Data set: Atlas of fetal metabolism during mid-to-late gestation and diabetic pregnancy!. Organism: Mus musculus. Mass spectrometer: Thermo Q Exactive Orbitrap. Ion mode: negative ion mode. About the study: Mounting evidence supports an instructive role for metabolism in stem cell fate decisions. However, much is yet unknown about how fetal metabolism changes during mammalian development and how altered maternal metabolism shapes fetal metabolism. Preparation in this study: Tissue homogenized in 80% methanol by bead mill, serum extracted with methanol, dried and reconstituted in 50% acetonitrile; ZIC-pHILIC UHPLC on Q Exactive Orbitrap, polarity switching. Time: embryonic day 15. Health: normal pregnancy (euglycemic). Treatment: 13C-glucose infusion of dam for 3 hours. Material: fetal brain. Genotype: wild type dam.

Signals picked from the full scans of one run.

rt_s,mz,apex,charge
119,157.0852,2.1e5,-
119,183.1009,1.7e5,-
119,159.0645,1.1e5,-
119,201.1115,9.5e4,-
119,378.2394,8.6e4,-
119,189.1115,8.3e4,-
119,246.0791,8.0e4,-
119,163.0148,7.9e4,-
119,185.0802,7.6e4,-
119,143.0695,7.2e4,-
119,187.0958,6.5e4,-
119,178.0492,6.4e4,-
119,113.0590,6.1e4,-
119,173.0802,5.0e4,-
119,227.0910,4.9e4,-
119,169.0854,4.9e4,-
119,197.0803,4.3e4,-
119,213.0758,4.2e4,-
119,347.2208,3.9e4,-
119,205.1065,3.7e4,-
119,216.0860,2.8e4,-
122,199.0054,2.2e5,-
122,145.0488,1.6e5,-
122,254.6964,1.4e5,-
122,165.0539,1.3e5,-
122,248.0948,1.3e5,-
122,192.0649,1.1e5,-
122,273.0902,1.1e5,-
122,200.1275,9.0e4,-
122,226.1070,8.9e4,-
122,227.1385,8.7e4,-
122,233.1015,6.3e4,-
122,299.1120,5.8e4,-
122,201.0751,5.0e4,-
122,215.0909,5.0e4,-
122,170.0805,4.2e4,-
122,184.0963,3.6e4,-
122,243.0859,3.1e4,-
122,229.1068,2.1e4,-
125,158.0804,1.2e5,-
125,156.0648,5.0e4,-
125,184.9661,4.9e4,-
125,310.1281,3.7e4,-
125,184.9503,2.8e4,-
125,151.0382,2.2e4,-
128,183.0281,6.8e4,-
128,118.0492,5.8e4,-
128,194.0477,1.8e4,-
128,265.0848,1.7e4,-
132,179.0098,1.8e5,-
132,91.0204,9.3e4,-
132,182.9557,9.0e4,-
132,116.9267,8.8e4,-
132,242.0057,5.0e4,-
132,126.0001,4.5e4,-
132,231.1335,4.3e4,-
132,665.2980,3.3e4,-
132,206.0208,3.0e4,-
132,178.0162,2.8e4,-
135,149.0259,7.8e4,-
135,139.0052,4.0e4,-
135,171.1121,2.7e4,-
135,206.1380,1.9e4,-
135,200.0372,1.8e4,-
135,80.0101,1.7e4,-
135,271.0931,1.5e4,-
138,121.0147,1.2e5,-
138,146.0229,5.0e4,-
138,166.0447,2.2e4,-
138,275.1023,1.9e4,-
138,121.0069,1.9e4,-
138,209.0890,1.7e4,-
138,188.0335,1.6e4,-
138,234.0791,1.6e4,-
141,296.0807,1.3e5,1
141,232.1175,5.7e4,-
141,77.0378,5.4e4,-
141,127.0496,3.3e4,-
141,189.0749,2.4e4,-
141,116.0700,2.2e4,-
141,187.1150,2.0e4,-
141,174.0213,1.8e4,-
141,166.0382,1.3e4,-
144,121.0411,2.4e5,-
144,121.0231,1.6e5,-
144,121.0626,1.4e5,-
144,120.9914,1.1e5,-
144,121.0453,9.9e4,-
144,121.0314,9.7e4,-
144,121.0187,8.7e4,-
144,121.0339,5.7e4,-
144,182.9466,3.1e4,-
144,361.0440,2.6e4,-
147,146.0263,8.5e4,-
147,188.9846,7.0e4,-
147,411.1863,3.9e4,-
147,121.0205,3.7e4,-
147,182.9793,3.4e4,-
147,182.9433,2.9e4,-
147,133.0852,1.5e4,-
151,241.0815,1.6e5,1
151,130.9294,1.0e5,-
151,242.9813,8.6e4,-
151,114.9346,7.0e4,-
151,121.0086,6.3e4,-
151,182.8981,4.6e4,-
151,253.0849,3.9e4,-
151,116.9326,3.6e4,-
151,257.0764,3.6e4,-
151,132.8660,3.6e4,-
151,277.0582,3.4e4,-
151,125.8985,3.3e4,-
151,172.0599,2.8e4,-
151,121.0479,2.5e4,-
151,77.0128,2.1e4,-
151,154.9968,2.1e4,-
151,166.0643,1.8e4,-
151,157.0600,1.7e4,-
151,479.2118,1.4e4,-
151,127.8955,1.2e4,-
154,121.0382,1.5e5,-
154,237.0899,1.2e5,-
154,123.9003,8.2e4,-
154,132.9276,4.7e4,-
154,188.9377,3.9e4,-
154,99.0070,3.2e4,-
154,220.1453,1.6e4,-
154,206.9483,1.4e4,-
157,184.9662,5.8e4,-
157,105.9342,5.7e4,-
157,304.0770,4.1e4,-
157,377.1401,4.0e4,-
157,125.8980,2.7e4,-
157,173.9559,2.1e4,-
157,355.0959,2.0e4,-
157,152.0336,1.7e4,-
157,228.9302,1.7e4,-
157,276.0533,1.6e4,-
157,436.1006,1.2e4,-
160,197.0212,9.0e4,-
160,122.9658,6.9e4,-
160,312.0095,2.3e4,-
160,204.9116,2.2e4,-
160,144.0105,2.2e4,-
160,210.0061,2.2e4,-
160,100.0209,2.0e4,-
160,191.0650,1.9e4,-
160,421.1663,1.8e4,-
160,262.1436,1.5e4,-
160,137.9849,1.2e4,-
160,114.0180,1.2e4,-
163,151.0495,1.6e5,-
163,188.0547,1.1e5,1
163,250.0352,1.0e5,-
163,290.0278,3.6e4,-
163,166.0287,3.1e4,-
163,272.0174,2.6e4,-
163,411.0875,1.3e4,-
163,175.0595,1.2e4,-
166,206.0450,1.2e5,-
166,121.0435,8.1e4,-
166,137.0338,4.0e4,-
166,121.0171,3.4e4,-
166,138.0542,2.8e4,-
166,199.0166,2.6e4,-
166,184.9679,1.9e4,-
166,138.9857,1.7e4,-
166,255.0463,1.6e4,-
166,156.9415,1.4e4,-
166,266.0092,1.3e4,-
170,177.0210,1.4e5,1
170,187.1070,3.8e4,-
170,343.0616,2.6e4,-
170,166.0600,1.9e4,-
170,211.0361,1.5e4,-
170,125.0227,1.5e4,-
170,158.1169,1.4e4,-
170,278.1129,1.3e4,-
173,217.1177,1.1e5,-
173,113.0339,9.8e4,-
173,194.9044,3.6e4,-
173,140.9763,2.8e4,-
173,314.1341,2.3e4,-
173,166.0457,2.2e4,-
173,191.0807,1.7e4,-
173,195.0420,1.5e4,-
176,217.0022,1.5e5,-
176,192.0318,6.9e4,1
176,215.1022,3.8e4,-
176,184.9509,2.9e4,-
176,160.0960,2.5e4,-
176,167.0520,2.3e4,-
176,186.1484,2.2e4,-
176,284.0874,2.2e4,-
176,230.1381,2.1e4,-
176,119.0697,2.1e4,-
176,126.0543,1.8e4,-
176,133.9900,1.8e4,-
176,210.0428,1.6e4,-
176,258.1447,1.6e4,-
